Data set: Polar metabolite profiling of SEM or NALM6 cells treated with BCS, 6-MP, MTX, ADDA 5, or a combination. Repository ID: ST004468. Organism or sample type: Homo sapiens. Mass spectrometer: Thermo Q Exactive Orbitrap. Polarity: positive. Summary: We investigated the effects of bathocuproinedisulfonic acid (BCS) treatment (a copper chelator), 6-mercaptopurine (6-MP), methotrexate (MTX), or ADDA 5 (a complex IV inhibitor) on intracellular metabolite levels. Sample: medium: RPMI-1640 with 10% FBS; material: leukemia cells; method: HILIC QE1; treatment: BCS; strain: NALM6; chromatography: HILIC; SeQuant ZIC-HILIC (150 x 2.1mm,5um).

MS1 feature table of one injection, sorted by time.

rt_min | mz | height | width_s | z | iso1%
0.12 | 146.980 | 8.2e4 | 13 | - | -
0.12 | 140.107 | 7.7e4 | 10 | - | -
0.14 | 124.021 | 6.2e4 | 31 | - | -
0.14 | 396.998 | 6.1e4 | 16 | - | -
0.17 | 664.484 | 5.7e4 | 13 | - | -
0.17 | 266.151 | 5.5e4 | 7 | - | -
0.19 | 202.043 | 6.9e4 | 10 | - | -
0.19 | 240.195 | 5.9e4 | 6 | - | -
0.21 | 458.274 | 6.4e4 | 10 | - | -
0.31 | 136.075 | 7.5e4 | 21 | - | -
0.36 | 117.066 | 5.1e5 | 43 | - | -
0.36 | 130.061 | 1.7e5 | 34 | - | -
0.36 | 100.050 | 7.2e4 | 7 | - | -
0.36 | 169.060 | 5.0e4 | 7 | - | -
0.36 | 166.086 | 4.8e4 | 12 | - | -
0.39 | 155.092 | 6.9e5 | 43 | - | -
0.39 | 124.123 | 5.6e5 | 13 | - | -
0.39 | 156.076 | 4.6e5 | 33 | - | -
0.39 | 124.100 | 1.8e5 | 24 | - | -
0.39 | 129.065 | 1.5e5 | 27 | - | -
0.39 | 186.087 | 1.4e5 | 13 | - | -
0.39 | 160.071 | 1.2e5 | 34 | - | -
0.39 | 124.059 | 1.1e5 | 31 | - | -
0.39 | 113.034 | 1.1e5 | 40 | - | -
0.39 | 132.076 | 9.7e4 | 41 | - | -
0.39 | 213.087 | 9.7e4 | 45 | - | -
0.39 | 124.109 | 9.2e4 | 9 | - | -
0.39 | 157.072 | 8.7e4 | 7 | - | -
0.39 | 166.050 | 5.8e4 | 10 | - | -
0.39 | 168.065 | 5.8e4 | 19 | - | -
0.39 | 107.060 | 5.7e4 | 9 | - | -
0.39 | 188.103 | 5.3e4 | 12 | - | -
0.41 | 168.076 | 1.0e5 | 21 | - | -
0.41 | 178.050 | 8.5e4 | 39 | - | -
0.41 | 219.135 | 6.6e4 | 24 | - | -
0.44 | 124.073 | 2.2e5 | 16 | - | -
0.44 | 123.447 | 1.0e5 | 10 | - | -
0.44 | 124.731 | 1.0e5 | 10 | - | -
0.44 | 88.050 | 7.1e4 | 15 | - | -
0.44 | 98.047 | 7.0e4 | 12 | - | -
0.44 | 170.096 | 6.6e4 | 16 | - | -
0.44 | 96.055 | 5.9e4 | 10 | - | -
0.46 | 114.066 | 9.0e5 | 43 | - | -
0.46 | 112.050 | 7.8e5 | 46 | - | -
0.46 | 124.078 | 6.2e5 | 6 | - | -
0.46 | 124.094 | 4.8e5 | 13 | - | -
0.46 | 142.097 | 2.4e5 | 31 | - | -
0.46 | 161.082 | 2.4e5 | 41 | - | -
0.46 | 158.092 | 1.7e5 | 30 | - | -
0.46 | 145.060 | 1.2e5 | 34 | - | -
0.46 | 136.050 | 1.0e5 | 39 | - | -
0.46 | 141.089 | 9.2e4 | 24 | - | -
0.46 | 187.082 | 9.2e4 | 10 | - | -
0.46 | 135.055 | 9.1e4 | 30 | - | -
0.46 | 158.056 | 7.8e4 | 12 | - | -
0.46 | 196.060 | 7.1e4 | 9 | - | -
0.46 | 180.076 | 7.0e4 | 16 | - | -
0.46 | 185.103 | 6.5e4 | 12 | - | -
0.46 | 169.108 | 6.0e4 | 13 | - | -
0.46 | 80.166 | 5.7e4 | 25 | - | -
0.49 | 476.394 | 1.0e5 | 53 | - | -
0.49 | 197.122 | 8.6e4 | 30 | - | -
0.49 | 169.097 | 7.4e4 | 18 | - | -
0.49 | 300.216 | 7.3e4 | 12 | - | -
0.49 | 540.315 | 5.8e4 | 24 | - | -
0.49 | 165.029 | 5.5e4 | 10 | - | -
0.51 | 477.166 | 7.9e4 | 16 | - | -
0.51 | 198.001 | 7.0e4 | 12 | - | -
0.51 | 270.115 | 6.4e4 | 10 | - | -
0.51 | 137.065 | 5.1e4 | 15 | - | -
0.51 | 243.135 | 4.8e4 | 10 | - | -
0.54 | 146.056 | 9.6e4 | 39 | - | -
0.54 | 158.165 | 8.0e4 | 9 | - | -
0.54 | 551.169 | 7.8e4 | 13 | - | -
0.54 | 149.055 | 7.6e4 | 33 | - | -
0.54 | 425.409 | 7.5e4 | 12 | - | -
0.54 | 142.086 | 7.1e4 | 22 | - | -
0.54 | 186.148 | 6.3e4 | 16 | - | -
0.54 | 256.263 | 5.7e4 | 15 | - | -
0.56 | 124.096 | 4.7e5 | 12 | - | -
0.56 | 124.078 | 4.3e5 | 27 | - | -
0.56 | 124.051 | 3.7e5 | 28 | - | -
0.56 | 211.071 | 4.9e4 | 16 | - | -
0.59 | 196.119 | 7.8e5 | 43 | - | -
0.59 | 124.049 | 5.3e5 | 24 | - | -
0.59 | 124.071 | 3.0e5 | 9 | - | -
0.59 | 124.101 | 2.1e5 | 22 | - | -
0.59 | 124.069 | 1.9e5 | 25 | - | -
0.59 | 123.447 | 1.8e5 | 6 | - | -
0.59 | 124.105 | 1.7e5 | 7 | - | -
0.59 | 124.731 | 1.7e5 | 6 | - | -
0.59 | 150.102 | 1.3e5 | 41 | - | -
0.59 | 174.087 | 1.1e5 | 41 | - | -
0.59 | 89.034 | 1.1e5 | 41 | - | -
0.59 | 140.045 | 7.1e4 | 13 | - | -
0.61 | 81.045 | 6.1e5 | 40 | - | -
0.61 | 126.093 | 5.1e5 | 31 | - | -
0.61 | 124.066 | 1.0e5 | 25 | - | -
0.61 | 161.070 | 8.7e4 | 37 | - | -
0.61 | 157.072 | 7.2e4 | 12 | - | -
0.61 | 449.366 | 6.9e4 | 16 | - | -
0.64 | 236.110 | 1.3e5 | 24 | - | -
0.64 | 124.111 | 1.2e5 | 27 | - | -
0.64 | 124.062 | 1.1e5 | 18 | - | -
0.64 | 101.066 | 8.9e4 | 41 | - | -
0.64 | 789.618 | 8.1e4 | 15 | - | -
0.64 | 75.093 | 6.3e4 | 10 | - | -
0.66 | 167.045 | 7.7e4 | 47 | - | -
0.66 | 81.836 | 5.0e4 | 33 | - | -
0.69 | 144.076 | 2.4e5 | 43 | - | -
0.69 | 110.071 | 2.4e5 | 46 | - | -
0.69 | 154.097 | 2.2e5 | 27 | - | -
0.69 | 136.086 | 2.1e5 | 10 | - | -
0.69 | 89.071 | 1.9e5 | 15 | - | -
0.69 | 172.071 | 1.8e5 | 41 | - | -
0.69 | 152.081 | 1.8e5 | 46 | - | -
0.69 | 195.087 | 1.7e5 | 27 | - | -
0.69 | 171.087 | 1.4e5 | 30 | - | -
0.69 | 143.081 | 1.3e5 | 18 | - | -
0.69 | 209.103 | 1.1e5 | 25 | - | -
0.69 | 164.081 | 9.7e4 | 34 | - | -
0.69 | 194.103 | 9.5e4 | 27 | - | -
0.69 | 159.076 | 9.4e4 | 21 | - | -
0.69 | 185.103 | 8.3e4 | 18 | - | -
0.69 | 158.056 | 7.2e4 | 10 | - | -
0.69 | 80.049 | 5.7e4 | 36 | - | -
0.71 | 124.124 | 3.5e5 | 4 | - | -
0.71 | 170.092 | 2.7e5 | 13 | - | -
0.71 | 183.087 | 1.7e5 | 12 | - | -
0.71 | 133.060 | 1.6e5 | 41 | - | -
0.71 | 128.082 | 1.4e5 | 30 | - | -
0.71 | 141.077 | 1.2e5 | 33 | - | -
0.71 | 165.077 | 1.1e5 | 41 | - | -
0.71 | 425.287 | 7.2e4 | 12 | - | -
0.71 | 179.081 | 7.1e4 | 13 | - | -
0.71 | 155.106 | 7.0e4 | 15 | - | -
0.71 | 96.044 | 6.5e4 | 10 | - | -
0.71 | 157.060 | 6.2e4 | 24 | - | -
0.71 | 192.076 | 5.7e4 | 12 | - | -
0.73 | 76.039 | 7.0e5 | 40 | - | -
0.73 | 122.071 | 5.4e5 | 40 | - | -
0.73 | 103.086 | 3.4e5 | 31 | - | -
0.73 | 197.103 | 3.3e5 | 43 | - | -
0.73 | 102.066 | 3.1e5 | 24 | - | -
0.73 | 114.055 | 1.9e5 | 31 | - | -
0.73 | 116.081 | 1.9e5 | 10 | - | -
0.73 | 181.108 | 1.2e5 | 45 | - | -
0.73 | 90.055 | 1.2e5 | 33 | - | -
0.73 | 169.072 | 1.2e5 | 34 | - | -
0.73 | 147.076 | 9.4e4 | 36 | - | -
0.73 | 240.180 | 7.5e4 | 9 | - | -
0.73 | 118.061 | 7.4e4 | 25 | - | -
0.73 | 248.091 | 7.2e4 | 16 | - | -
0.73 | 273.167 | 6.2e4 | 12 | - | -
0.73 | 396.997 | 5.7e4 | 19 | - | -
0.73 | 108.055 | 5.7e4 | 12 | - | -
0.73 | 302.247 | 5.3e4 | 19 | - | -
0.76 | 328.175 | 7.6e4 | 24 | - | -
0.76 | 143.045 | 7.3e4 | 9 | - | -
0.76 | 191.164 | 7.1e4 | 9 | - | -
0.76 | 73.040 | 6.9e4 | 15 | - | -
0.76 | 415.389 | 6.0e4 | 10 | - | -
0.76 | 239.066 | 5.7e4 | 13 | - | -
0.76 | 425.409 | 5.6e4 | 7 | - | -
0.78 | 141.029 | 8.9e4 | 65 | - | -
0.78 | 365.025 | 7.4e4 | 46 | - | -
0.81 | 125.093 | 1.6e5 | 25 | - | -
0.81 | 150.055 | 1.0e5 | 22 | - | -
0.81 | 144.065 | 7.2e4 | 24 | - | -
0.81 | 326.105 | 6.3e4 | 21 | - | -
0.81 | 163.111 | 6.2e4 | 22 | - | -
0.83 | 120.055 | 1.1e5 | 39 | - | -
0.83 | 95.024 | 5.4e4 | 13 | - | -
0.86 | 133.079 | 9.8e4 | 88 | - | -
0.86 | 150.085 | 6.8e4 | 21 | - | -
0.86 | 164.034 | 5.5e4 | 9 | - | -
0.88 | 165.113 | 1.6e5 | 41 | - | -
0.88 | 182.092 | 1.1e5 | 24 | - | -
0.88 | 451.258 | 7.9e4 | 7 | - | -
0.88 | 163.075 | 6.6e4 | 12 | - | -
0.91 | 101.034 | 1.6e5 | 9 | - | -
0.91 | 166.049 | 6.3e4 | 19 | - | -
0.91 | 109.076 | 5.8e4 | 12 | - | -
0.93 | 165.066 | 7.7e4 | 11 | - | -
0.93 | 152.070 | 7.2e4 | 35 | - | -
0.93 | 239.012 | 5.6e4 | 18 | - | -
0.96 | 81.045 | 8.1e5 | 4 | - | -
0.96 | 178.108 | 6.4e5 | 43 | - | -
0.96 | 149.082 | 6.2e5 | 43 | - | -
0.96 | 166.108 | 6.1e5 | 45 | - | -
0.96 | 138.066 | 6.1e5 | 43 | - | -
0.96 | 137.082 | 5.6e5 | 43 | - | -
0.96 | 167.092 | 5.6e5 | 43 | - | -
0.96 | 139.074 | 4.8e5 | 9 | - | -
0.96 | 115.050 | 4.4e5 | 10 | - | -
0.96 | 85.076 | 4.4e5 | 10 | - | -
0.96 | 99.055 | 4.3e5 | 44 | - | -
0.96 | 126.066 | 3.7e5 | 43 | - | -
0.96 | 87.055 | 3.4e5 | 10 | - | -
0.96 | 113.071 | 3.1e5 | 46 | - | -
